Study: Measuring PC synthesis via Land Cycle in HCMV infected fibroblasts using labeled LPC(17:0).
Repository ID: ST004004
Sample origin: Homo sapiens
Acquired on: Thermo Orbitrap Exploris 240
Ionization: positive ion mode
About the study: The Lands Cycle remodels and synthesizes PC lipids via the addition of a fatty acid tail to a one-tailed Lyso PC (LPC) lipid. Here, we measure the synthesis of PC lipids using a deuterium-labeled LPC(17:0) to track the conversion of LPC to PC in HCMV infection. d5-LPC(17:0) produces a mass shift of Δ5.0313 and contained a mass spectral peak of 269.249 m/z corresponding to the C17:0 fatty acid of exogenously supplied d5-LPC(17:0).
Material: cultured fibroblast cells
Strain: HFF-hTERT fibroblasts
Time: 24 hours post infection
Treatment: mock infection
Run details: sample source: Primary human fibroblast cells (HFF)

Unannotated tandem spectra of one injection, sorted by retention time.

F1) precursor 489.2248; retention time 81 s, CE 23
m/e,norm. int.
489.225,100
325.029,8
316.258,8
168.791,9
112.066,7
88.978,8
65.027,9

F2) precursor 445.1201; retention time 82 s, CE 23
m/e,norm. int.
359.028,100
261.070,31
222.277,34
203.834,34
87.895,32

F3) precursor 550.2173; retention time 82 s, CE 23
m/e,norm. int.
273.149,90
212.377,90
211.272,79
186.701,88
137.168,84
132.325,70
130.812,84
105.652,100
103.948,70
95.779,73
88.748,69
85.583,67
60.580,88

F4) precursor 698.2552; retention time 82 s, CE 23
m/e,norm. int.
628.952,79
536.417,82
447.379,84
440.452,100
383.661,81
366.255,77
281.292,68

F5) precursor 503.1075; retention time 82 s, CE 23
m/e,norm. int.
415.037,83
299.062,100
286.786,31
281.052,32
167.056,52
111.965,25
71.102,24

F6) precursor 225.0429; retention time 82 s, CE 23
m/e,norm. int.
225.043,100
131.983,27
124.059,29
118.067,25

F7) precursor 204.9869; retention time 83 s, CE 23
m/e,norm. int.
204.987,100
154.966,10
88.978,20
46.905,11

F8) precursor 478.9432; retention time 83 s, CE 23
m/e,norm. int.
449.323,100
366.158,67
221.899,71
213.640,73
134.817,76
110.577,82
87.475,68
63.224,67

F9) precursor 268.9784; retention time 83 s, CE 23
m/e,norm. int.
254.669,21
203.085,100
110.689,19
83.065,25
77.361,21
68.524,20
59.637,18
59.624,20
54.079,19

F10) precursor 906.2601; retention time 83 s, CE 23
m/e,norm. int.
705.316,30
429.088,83
372.693,33
359.029,55
355.071,100
328.252,36
107.066,39
104.973,31
104.130,36

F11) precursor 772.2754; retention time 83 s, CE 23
m/e,norm. int.
678.305,83
616.525,79
447.915,90
415.860,100
126.052,77
112.106,75
88.076,86

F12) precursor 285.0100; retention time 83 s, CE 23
m/e,norm. int.
195.874,86
163.026,85
152.161,81
112.914,100
76.088,91
